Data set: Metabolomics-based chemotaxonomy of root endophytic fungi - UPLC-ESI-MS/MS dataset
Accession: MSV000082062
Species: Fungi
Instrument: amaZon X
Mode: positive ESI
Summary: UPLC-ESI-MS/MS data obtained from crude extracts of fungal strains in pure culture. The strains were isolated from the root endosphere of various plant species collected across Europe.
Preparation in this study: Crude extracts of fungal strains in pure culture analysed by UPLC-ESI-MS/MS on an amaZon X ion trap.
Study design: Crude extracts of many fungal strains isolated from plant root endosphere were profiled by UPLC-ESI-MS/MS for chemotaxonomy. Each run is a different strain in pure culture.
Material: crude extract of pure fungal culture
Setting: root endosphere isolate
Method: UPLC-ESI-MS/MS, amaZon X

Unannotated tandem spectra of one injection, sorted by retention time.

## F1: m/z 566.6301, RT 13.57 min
509.179 4
508.249 4
507.231 10
489.228 5
415.166 7
389.171 4
388.730 14
388.223 39
387.741 41
387.253 100
386.277 5
385.751 5
342.300 19
341.312 78

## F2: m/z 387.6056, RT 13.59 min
343.269 3
342.286 25
341.292 100
267.242 9
255.107 7
254.105 20
247.036 5
240.996 10
238.002 3
233.032 4

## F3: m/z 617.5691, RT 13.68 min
599.334 67
598.467 38
598.263 48
597.325 35
573.305 38
537.211 31
535.261 32
505.252 24
479.238 40
360.202 27
331.345 24
309.281 23
308.266 100
307.225 58

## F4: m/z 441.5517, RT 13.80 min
423.346 100
331.059 65
318.093 39
287.145 64
247.191 54
235.123 85
233.142 87
192.084 58
189.113 63
175.150 62
161.104 52
157.103 61
135.142 53
133.114 52

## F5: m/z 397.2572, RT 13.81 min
378.290 22
377.287 100
325.215 14
321.205 7
312.189 25
311.240 83
307.174 15
293.193 26
271.147 12
270.153 10
269.133 25
253.196 7
251.175 25
241.124 8

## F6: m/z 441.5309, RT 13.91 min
424.353 47
423.331 100
422.391 27
405.330 23
327.341 19
287.295 25
271.125 18
259.148 33
235.170 22
217.195 21
189.050 27
186.094 20
159.007 22
149.067 24

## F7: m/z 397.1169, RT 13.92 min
378.391 26
377.326 92
325.266 19
312.180 28
311.190 100
307.198 16
293.180 48
284.239 8
271.210 13
270.237 9
269.205 25
253.164 15
251.187 20
241.171 9

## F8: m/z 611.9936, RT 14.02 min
595.374 13
594.377 5
593.453 4
593.263 8
577.300 5
567.382 4
355.008 5
335.203 17
334.221 6
333.217 32
318.145 15
317.166 100

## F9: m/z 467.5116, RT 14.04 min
451.057 16
450.401 17
449.451 37
448.338 100
447.347 40
435.221 20
427.214 29
420.173 17
347.208 17
339.257 17
337.088 16
335.124 24
328.130 27
143.085 20

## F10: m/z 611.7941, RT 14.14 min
595.363 22
593.298 25
356.974 10
355.985 35
355.027 85
335.246 26
334.162 13
333.181 72
331.169 28
329.139 8
318.280 12
317.198 100
283.218 15
268.919 17

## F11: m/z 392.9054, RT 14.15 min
375.262 4
281.122 8
280.083 7
279.050 50
260.728 14
260.182 11
259.794 6
166.984 24
150.008 13
149.029 100
113.127 11

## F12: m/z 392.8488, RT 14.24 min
375.296 11
281.174 7
280.082 4
279.817 5
279.035 47
268.107 10
267.101 5
265.079 4
260.738 4
259.787 6
167.015 25
150.002 11
148.994 100
113.068 15

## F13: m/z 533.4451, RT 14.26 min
531.374 14
515.357 9
493.331 14
475.297 11
432.252 21
431.263 100
421.334 12
415.268 27
373.248 31
372.243 55
371.282 14
327.165 10
255.109 11
195.133 13

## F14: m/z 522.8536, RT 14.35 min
502.834 3
496.307 5
480.333 5
419.262 5
393.280 4
360.252 5
355.286 3
349.222 4
299.361 24
298.338 100
296.303 5
270.299 98
255.120 4
254.897 4

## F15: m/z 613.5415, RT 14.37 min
597.444 67
596.379 10
595.379 21
537.365 9
535.393 23
357.016 28
356.015 41
355.026 32
335.200 41
333.135 59
320.211 12
319.209 79
318.162 9
317.185 100

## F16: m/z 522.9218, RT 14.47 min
514.352 7
505.258 9
503.239 9
465.336 14
419.270 8
407.240 9
360.257 6
350.184 7
299.344 18
298.315 100
297.152 13
271.325 15
270.338 90
255.166 10

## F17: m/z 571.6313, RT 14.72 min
555.309 15
554.429 8
553.396 19
537.388 100
535.348 8
525.279 7
513.394 29
511.357 6
495.388 12
371.216 8
331.150 14
319.238 7
317.155 6
293.171 7

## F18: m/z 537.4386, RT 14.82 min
491.246 3
256.167 13
255.128 100
213.105 5
197.103 12

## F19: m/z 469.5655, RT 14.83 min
452.330 66
442.234 69
435.210 99
426.291 55
406.803 54
399.303 49
396.272 51
369.709 52
359.367 49
345.251 100
344.147 70
341.120 59
339.127 70
337.153 52

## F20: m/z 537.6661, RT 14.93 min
497.177 7
491.328 3
256.127 12
255.127 100
213.100 6
197.087 13

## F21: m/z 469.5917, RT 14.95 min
450.414 32
434.270 34
433.289 58
427.327 33
419.270 34
385.254 35
341.118 43
339.127 100
337.134 82
335.224 37
328.221 45
327.162 43
300.252 31
299.232 46

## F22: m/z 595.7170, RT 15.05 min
317.216 17
315.132 6
314.160 23
313.155 100
271.095 20
256.090 4
255.106 27

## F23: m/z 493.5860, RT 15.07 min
464.305 10
459.382 12
447.305 10
435.330 39
412.343 10
382.430 15
382.123 16
381.262 100
379.289 49
350.205 14
349.239 20
327.093 12
309.334 10
239.108 37

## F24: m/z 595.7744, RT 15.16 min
314.096 14
313.194 100
272.080 4
271.154 20
256.169 5
255.126 26
213.062 4

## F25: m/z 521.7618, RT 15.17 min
481.189 8
463.258 6
462.338 28
461.345 100
460.210 3
449.147 3
422.323 4
295.119 4
240.078 9
239.104 33
181.020 3

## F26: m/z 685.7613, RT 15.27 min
683.377 100
681.421 96
678.745 67
673.960 64
665.381 68
662.303 75
660.835 88
653.422 91
647.145 83
640.278 70
627.441 64
615.399 100
405.167 78
389.178 66

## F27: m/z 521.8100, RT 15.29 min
512.701 5
503.220 5
481.363 4
463.417 8
462.326 30
461.337 100
421.236 6
419.229 6
330.717 4
271.255 4
270.237 5
248.897 4
240.081 5
239.082 48

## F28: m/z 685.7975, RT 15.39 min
671.272 11
668.712 23
667.397 9
654.370 10
641.241 11
640.100 12
569.303 9
558.428 18
554.866 9
543.366 21
515.284 100
495.459 19
405.155 15
400.116 18

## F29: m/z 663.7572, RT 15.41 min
608.300 30
607.305 100
553.354 4
552.265 39
551.295 91
497.214 4
496.264 19
495.289 25

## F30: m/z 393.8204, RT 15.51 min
375.310 6
336.226 4
335.253 14
309.165 7
293.196 4
291.221 5
270.166 5
269.143 36
268.137 100
267.167 21
251.164 9
225.081 5
211.130 11
199.109 10

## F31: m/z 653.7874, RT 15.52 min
373.245 3
372.237 20
371.220 100
330.172 4
329.138 22
314.189 6
313.193 30
271.101 8

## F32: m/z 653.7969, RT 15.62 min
375.200 4
373.173 5
372.219 12
371.193 100
330.198 4
329.189 23
314.257 3
313.177 26
271.152 12

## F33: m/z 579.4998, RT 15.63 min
521.393 8
520.395 28
519.403 100
461.357 19
298.164 8
297.142 48
239.117 7
237.103 9

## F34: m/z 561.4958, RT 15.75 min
543.376 23
542.289 17
529.221 11
517.204 19
488.569 9
437.285 9
419.122 10
393.297 12
334.200 8
325.316 33
279.202 14
267.269 10
186.055 10
185.082 100

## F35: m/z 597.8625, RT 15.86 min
581.233 5
580.438 5
579.309 6
578.358 5
563.362 11
553.420 4
551.241 7
547.424 4
520.273 5
497.318 4
318.219 10
317.190 100
315.175 5
313.230 6

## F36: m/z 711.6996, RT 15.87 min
549.512 5
548.421 5
531.407 4
530.468 19
430.257 18
429.274 100
388.197 5
387.185 24
373.183 3
372.210 7
371.202 28
329.172 17
276.265 7
259.232 4

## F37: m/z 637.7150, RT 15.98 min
595.326 4
579.427 9
578.368 32
577.374 100
535.480 5
520.365 8
519.384 16
356.177 11
355.207 57
313.133 6
297.151 13
295.149 9
255.041 4
237.007 4

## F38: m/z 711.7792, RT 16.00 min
530.465 4
430.264 21
429.230 100
388.233 4
387.183 26
372.205 7
371.237 39
329.150 10

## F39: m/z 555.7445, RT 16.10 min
521.345 4
520.395 32
519.402 100
462.401 6
461.343 19

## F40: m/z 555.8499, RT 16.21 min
521.361 5
520.361 36
519.384 100
462.406 7
461.347 16
323.286 4
273.053 4
237.171 3

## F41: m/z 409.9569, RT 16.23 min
351.199 4
337.150 9
336.229 25
323.240 11
322.242 18
289.088 22
288.330 4
284.117 23
283.159 100
191.060 5
190.074 58
163.121 5
162.084 29
134.145 21

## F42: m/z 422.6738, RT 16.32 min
351.247 6
350.268 16
338.212 8
337.221 46
336.267 100
322.289 10
296.235 17
274.220 12
260.273 17
238.150 5
196.087 8
195.116 8
148.133 11
134.095 43

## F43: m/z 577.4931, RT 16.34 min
575.509 7
575.311 42
560.360 7
559.427 28
558.380 7
541.417 5
537.425 5
536.338 34
535.368 100
296.158 13
295.160 96
277.241 10
253.141 19
237.102 14

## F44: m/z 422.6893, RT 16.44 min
351.272 5
350.225 7
338.219 8
337.243 39
336.278 100
323.280 5
322.280 14
296.178 18
274.196 6
260.225 5
238.113 6
148.118 14
135.103 5
134.113 61

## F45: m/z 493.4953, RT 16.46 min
476.439 6
475.386 4
471.820 5
447.187 8
383.312 3
382.267 17
381.237 100
269.079 13
239.111 6

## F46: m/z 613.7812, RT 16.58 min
579.328 3
578.411 33
577.392 100
520.443 8
519.361 27
333.206 3
331.160 5

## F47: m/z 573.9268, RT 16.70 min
557.551 4
557.273 4
555.527 5
555.372 14
555.029 6
554.512 47
552.865 3
412.241 3
397.334 3
393.176 8
340.344 6
340.098 3
318.171 20
317.200 100

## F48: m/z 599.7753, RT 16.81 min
582.368 5
581.379 9
580.421 12
565.344 18
563.363 9
560.178 5
543.362 5
535.429 5
533.339 7
415.115 6
371.242 6
319.162 13
318.146 20
317.178 100

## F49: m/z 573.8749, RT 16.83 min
556.442 28
555.411 41
554.457 83
542.345 22
527.322 19
516.318 17
473.164 19
453.341 19
393.093 100
377.341 22
340.222 58
323.262 29
318.250 23
317.234 96

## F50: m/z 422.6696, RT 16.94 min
351.214 6
350.288 8
338.241 5
337.252 26
336.254 100
323.240 4
322.228 12
148.118 11
134.121 7

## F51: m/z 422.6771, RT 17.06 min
365.206 4
364.196 3
351.234 7
350.307 14
338.253 5
337.270 31
336.260 100
323.212 5
322.250 10
296.222 6
195.076 4
148.119 14
134.114 7
120.140 3

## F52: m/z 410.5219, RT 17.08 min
379.218 4
290.066 5
289.055 29
284.142 19
283.133 100
191.078 6
190.040 65
163.094 4
162.086 30
134.090 7

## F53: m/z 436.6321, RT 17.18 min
392.278 6
364.263 15
352.344 5
351.290 33
350.252 100
338.319 8
337.282 36
336.287 47
322.224 5
310.239 6
296.199 6
148.122 16
135.063 5
134.084 46

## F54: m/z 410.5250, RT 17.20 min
289.093 23
284.158 19
283.138 100
191.078 10
190.062 68
163.084 5
162.075 30
134.110 10

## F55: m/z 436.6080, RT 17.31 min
392.395 4
365.265 5
364.269 11
352.226 4
351.297 50
350.270 100
338.277 8
337.244 22
336.274 64
322.237 5
296.181 5
162.134 5
148.112 16
134.120 26

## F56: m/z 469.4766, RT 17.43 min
440.255 23
434.289 23
427.270 39
426.763 23
421.365 23
392.227 24
341.228 22
339.148 100
337.168 43
335.161 24
328.136 32
327.199 33
300.215 26
299.202 35

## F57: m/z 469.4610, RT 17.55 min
434.303 28
433.226 30
426.756 24
426.277 43
406.736 21
385.272 26
341.125 21
339.179 100
337.111 42
335.149 29
328.215 27
326.120 25
300.226 28
299.216 27

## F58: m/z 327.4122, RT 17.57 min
300.086 11
299.135 15
293.095 13
292.082 12
265.035 17
245.998 12
231.083 56
230.070 15
223.011 10
216.066 12
199.019 45
187.117 11
186.221 100
131.057 14

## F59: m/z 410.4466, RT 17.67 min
289.844 3
289.104 20
284.175 16
283.133 100
191.121 4
190.046 67
163.063 8
162.082 33
134.086 10

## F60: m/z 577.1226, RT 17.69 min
575.336 100
559.412 22
558.444 18
535.118 18
532.206 16
517.423 17
461.240 40
393.253 21
326.218 43
319.187 17
251.114 30
247.251 18
211.134 16
183.107 17
